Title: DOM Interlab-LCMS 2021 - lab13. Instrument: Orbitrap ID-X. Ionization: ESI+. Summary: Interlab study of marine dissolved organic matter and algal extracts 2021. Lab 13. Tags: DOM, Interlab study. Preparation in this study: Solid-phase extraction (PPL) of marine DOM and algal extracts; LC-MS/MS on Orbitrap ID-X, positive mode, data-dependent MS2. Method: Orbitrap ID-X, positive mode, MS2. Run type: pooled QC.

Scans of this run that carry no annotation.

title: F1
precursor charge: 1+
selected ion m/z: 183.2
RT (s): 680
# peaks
(57.0 8)
(60.0 23)
(73.0 7)
(101.1 4)
(114.1 38)
(119.1 78)
(132.1 13)
(142.1 5)
(142.1 100)
(143.1 4)
(155.1 35)
(160.1 4)
(173.5 8)
(183.2 8)
(183.2 4)
(183.4 4)

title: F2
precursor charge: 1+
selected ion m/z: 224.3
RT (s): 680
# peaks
(57.0 10)
(58.1 6)
(60.1 4)
(73.0 5)
(79.1 9)
(91.0 4)
(91.1 5)
(93.2 27)
(98.1 11)
(114.1 100)
(121.2 11)
(132.1 15)
(142.1 56)
(155.1 14)
(156.1 4)
(160.1 25)
(165.2 17)
(183.2 14)
(201.2 5)
(224.4 44)

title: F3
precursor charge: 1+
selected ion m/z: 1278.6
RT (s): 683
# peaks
(164.3 6)
(167.2 8)
(173.5 100)
(203.7 6)
(225.3 9)
(239.3 20)
(276.9 6)
(285.3 6)
(299.4 20)
(355.4 18)
(356.4 13)
(357.4 6)
(359.4 12)
(414.4 6)
(427.8 7)
(430.5 6)
(448.7 6)
(550.6 7)
(602.0 6)
(803.6 7)
(1169.2 7)
(1205.8 6)

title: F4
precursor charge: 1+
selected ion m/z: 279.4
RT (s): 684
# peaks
(57.3 10)
(60.9 12)
(141.3 11)
(161.8 11)
(173.5 22)
(201.2 14)
(202.2 38)
(204.2 10)
(219.3 64)
(220.3 100)
(261.9 12)

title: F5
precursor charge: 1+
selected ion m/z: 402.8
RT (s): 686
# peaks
(173.5 4)
(283.5 100)
(284.5 17)
(402.8 39)

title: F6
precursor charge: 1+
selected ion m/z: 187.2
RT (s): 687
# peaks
(55.1 17)
(55.9 5)
(70.2 5)
(73.3 4)
(83.2 27)
(86.9 5)
(88.1 100)
(100.5 5)
(119.1 13)
(120.1 22)
(120.3 5)
(143.1 6)
(146.2 8)
(173.5 8)
(173.5 7)
(187.3 45)

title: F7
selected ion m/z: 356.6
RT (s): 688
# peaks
(95.2 7)
(96.1 8)
(99.8 4)
(110.2 6)
(121.1 6)
(124.6 5)
(138.2 5)
(138.2 17)
(170.2 100)
(173.5 17)
(173.5 10)
(185.3 11)
(202.3 27)
(219.9 5)
(239.5 5)
(257.2 4)
(258.0 4)
(258.2 5)
(295.1 5)
(302.1 5)
(356.6 9)
(356.7 9)

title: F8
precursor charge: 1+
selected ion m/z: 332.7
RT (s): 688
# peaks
(78.3 1)
(91.1 36)
(96.2 1)
(129.4 1)
(149.2 4)
(173.5 11)
(232.2 1)
(240.5 29)
(241.5 3)
(249.3 1)
(251.3 1)
(258.8 1)
(263.2 1)
(287.2 1)
(295.6 1)
(297.5 1)
(332.7 100)

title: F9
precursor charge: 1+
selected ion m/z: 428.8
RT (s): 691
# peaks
(173.5 12)
(173.5 26)
(309.6 3)
(309.6 100)
(310.6 11)
(428.8 49)

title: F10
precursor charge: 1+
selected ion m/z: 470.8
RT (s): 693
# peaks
(71.2 25)
(73.1 6)
(76.8 5)
(78.8 5)
(80.9 5)
(80.9 4)
(85.2 23)
(89.1 100)
(133.2 62)
(173.5 54)
(174.7 5)
(177.3 19)
(210.7 5)
(215.4 11)
(259.5 11)
(283.5 7)
(327.5 25)
(373.8 5)
(453.8 83)
(454.8 22)
(470.8 30)

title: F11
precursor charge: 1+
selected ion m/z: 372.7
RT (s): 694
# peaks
(75.1 11)
(84.7 3)
(86.2 3)
(93.1 16)
(96.4 3)
(116.2 23)
(120.2 6)
(141.3 3)
(173.5 82)
(193.0 3)
(209.3 3)
(258.2 3)
(260.4 3)
(283.5 53)
(284.5 8)
(372.7 100)

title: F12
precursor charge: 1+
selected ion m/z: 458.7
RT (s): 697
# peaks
(77.7 4)
(81.4 4)
(91.1 3)
(97.9 3)
(139.2 5)
(156.9 4)
(173.5 18)
(209.8 4)
(229.5 4)
(275.4 12)
(287.4 7)
(287.4 100)
(288.4 20)
(316.0 4)
(357.8 4)
(360.5 3)
(369.0 4)

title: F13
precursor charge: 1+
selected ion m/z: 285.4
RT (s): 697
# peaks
(70.7 5)
(72.1 4)
(74.5 5)
(93.5 5)
(173.5 17)
(178.3 5)
(191.3 5)
(215.3 6)
(215.4 7)
(239.4 19)
(243.3 16)
(256.4 18)
(260.4 5)
(267.4 27)
(285.4 100)
(285.6 18)

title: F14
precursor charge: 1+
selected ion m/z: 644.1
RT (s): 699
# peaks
(133.2 3)
(137.2 100)
(138.2 9)
(173.5 11)
(198.4 7)
(322.6 21)
(323.6 4)

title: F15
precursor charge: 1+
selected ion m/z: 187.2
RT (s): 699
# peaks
(55.1 13)
(66.4 5)
(67.2 5)
(75.1 5)
(83.2 38)
(88.1 100)
(99.9 5)
(101.0 5)
(102.3 6)
(119.1 15)
(120.1 17)
(120.7 5)
(123.0 6)
(123.1 13)
(142.1 22)
(143.1 17)
(145.1 7)
(146.1 7)
(146.2 13)
(173.5 21)
(187.3 45)

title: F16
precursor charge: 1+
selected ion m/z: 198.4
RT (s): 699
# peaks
(51.7 4)
(69.6 4)
(72.9 4)
(75.0 25)
(80.6 4)
(91.1 5)
(93.0 13)
(99.4 4)
(110.3 4)
(114.1 5)
(116.1 100)
(116.1 31)
(117.1 4)
(134.1 16)
(146.8 5)
(155.4 4)
(156.5 4)
(157.1 14)
(157.2 4)
(161.9 5)
(173.5 8)
(198.4 7)

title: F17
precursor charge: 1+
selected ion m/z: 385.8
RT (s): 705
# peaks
(324.6 100)
(325.7 19)
(385.8 19)

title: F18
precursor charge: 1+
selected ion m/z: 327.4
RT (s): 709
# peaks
(64.7 5)
(67.8 5)
(87.9 5)
(99.1 7)
(152.2 12)
(170.7 5)
(173.5 35)
(175.8 5)
(196.8 6)
(233.3 6)
(263.2 8)
(264.2 16)
(267.4 7)
(275.7 5)
(287.2 19)
(297.7 5)
(304.2 8)
(310.6 6)
(322.0 5)
(327.4 49)
(327.6 14)
(327.7 100)

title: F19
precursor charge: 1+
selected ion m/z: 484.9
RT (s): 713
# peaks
(71.2 12)
(83.6 6)
(85.2 8)
(89.1 100)
(111.9 6)
(130.2 12)
(133.2 75)
(136.7 6)
(168.2 6)
(173.5 49)
(177.3 19)
(255.2 6)
(258.1 6)
(283.5 32)
(307.8 7)
(327.5 83)
(328.5 10)
(417.8 6)
(460.2 6)
(467.8 37)
(468.8 18)
(484.9 27)

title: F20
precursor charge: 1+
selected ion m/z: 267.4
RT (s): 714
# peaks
(58.9 6)
(70.2 6)
(75.3 5)
(79.8 7)
(89.1 6)
(91.1 9)
(95.1 6)
(99.1 100)
(100.2 8)
(101.8 6)
(115.3 6)
(128.8 7)
(154.9 7)
(166.6 6)
(173.5 20)
(185.1 9)
(191.4 7)
(225.4 8)
(225.6 6)
(226.4 35)

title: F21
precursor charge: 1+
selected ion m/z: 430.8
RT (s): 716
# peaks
(311.6 100)
(312.6 16)
(430.8 46)

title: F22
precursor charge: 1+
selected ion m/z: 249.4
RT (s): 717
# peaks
(56.6 5)
(57.1 26)
(59.1 6)
(61.9 5)
(64.2 5)
(71.0 5)
(86.1 4)
(93.5 6)
(117.7 5)
(127.1 10)
(130.0 6)
(133.0 5)
(137.2 18)
(142.0 5)
(162.0 5)
(168.2 6)
(173.5 20)
(193.3 57)
(215.8 5)
(249.4 100)

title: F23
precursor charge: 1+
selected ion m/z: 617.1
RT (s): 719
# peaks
(77.2 5)
(83.2 6)
(85.2 19)
(89.1 100)
(94.4 7)
(120.0 6)
(121.3 6)
(130.2 11)
(132.0 6)
(132.0 5)
(133.2 61)
(173.5 58)
(177.3 28)
(221.4 6)
(223.3 5)
(229.4 11)
(459.7 11)
(475.1 5)
(597.9 7)
(600.0 36)
(601.0 15)
(617.1 59)

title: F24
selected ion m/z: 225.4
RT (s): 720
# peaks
(93.2 3)
(99.1 11)
(100.1 19)
(100.2 5)
(114.1 13)
(115.1 3)
(117.1 29)
(118.1 100)
(140.1 18)
(141.1 32)
(142.1 6)
(143.1 4)
(144.1 19)
(162.1 45)
(185.2 23)
(225.4 7)
(225.4 17)

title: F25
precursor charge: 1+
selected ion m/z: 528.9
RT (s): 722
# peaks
(71.2 19)
(73.1 6)
(83.2 5)
(85.2 18)
(89.1 100)
(117.2 8)
(130.2 9)
(133.2 66)
(134.2 6)
(173.5 14)
(177.3 26)
(221.4 6)
(229.4 10)
(273.5 11)
(327.5 5)
(371.6 14)
(511.9 61)
(512.9 28)
(528.9 34)

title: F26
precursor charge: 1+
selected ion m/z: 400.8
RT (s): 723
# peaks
(129.2 4)
(173.5 19)
(201.3 7)
(311.6 100)
(312.6 13)
(400.8 49)

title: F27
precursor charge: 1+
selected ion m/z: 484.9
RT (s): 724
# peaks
(71.2 20)
(85.2 19)
(87.1 4)
(89.1 100)
(117.2 6)
(130.2 9)
(133.2 60)
(134.2 4)
(173.5 16)
(177.3 25)
(221.4 5)
(229.4 10)
(239.4 4)
(273.5 8)
(283.5 10)
(327.5 23)
(467.8 73)
(468.8 19)
(484.9 23)

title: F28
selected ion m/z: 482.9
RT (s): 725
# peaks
(84.6 4)
(89.1 66)
(114.5 4)
(130.2 8)
(133.2 52)
(146.1 4)
(153.9 4)
(162.0 4)
(173.5 17)
(173.5 21)
(177.3 15)
(257.5 4)
(283.5 100)
(284.5 17)
(324.1 4)
(343.4 4)
(398.6 5)
(405.6 4)
(465.8 6)
(482.9 9)

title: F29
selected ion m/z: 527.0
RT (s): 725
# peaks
(74.9 6)
(78.7 6)
(89.1 66)
(112.8 6)
(121.7 8)
(133.2 77)
(133.3 6)
(134.2 9)
(156.4 6)
(171.0 6)
(173.5 8)
(173.5 25)
(177.3 17)
(179.6 6)
(190.7 6)
(208.0 6)
(317.8 6)
(327.5 100)
(328.5 18)
(382.6 6)
(527.0 13)

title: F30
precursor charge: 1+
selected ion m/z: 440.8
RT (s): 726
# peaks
(71.2 27)
(85.2 24)
(89.1 95)
(90.2 3)
(91.1 3)
(115.2 4)
(117.2 5)
(130.2 8)
(133.2 54)
(155.8 3)
(173.5 7)
(173.5 13)
(177.3 24)
(185.2 3)
(229.4 16)
(239.4 16)
(273.5 6)
(283.5 34)
(423.8 100)
(424.8 20)
(440.8 11)
(440.9 3)
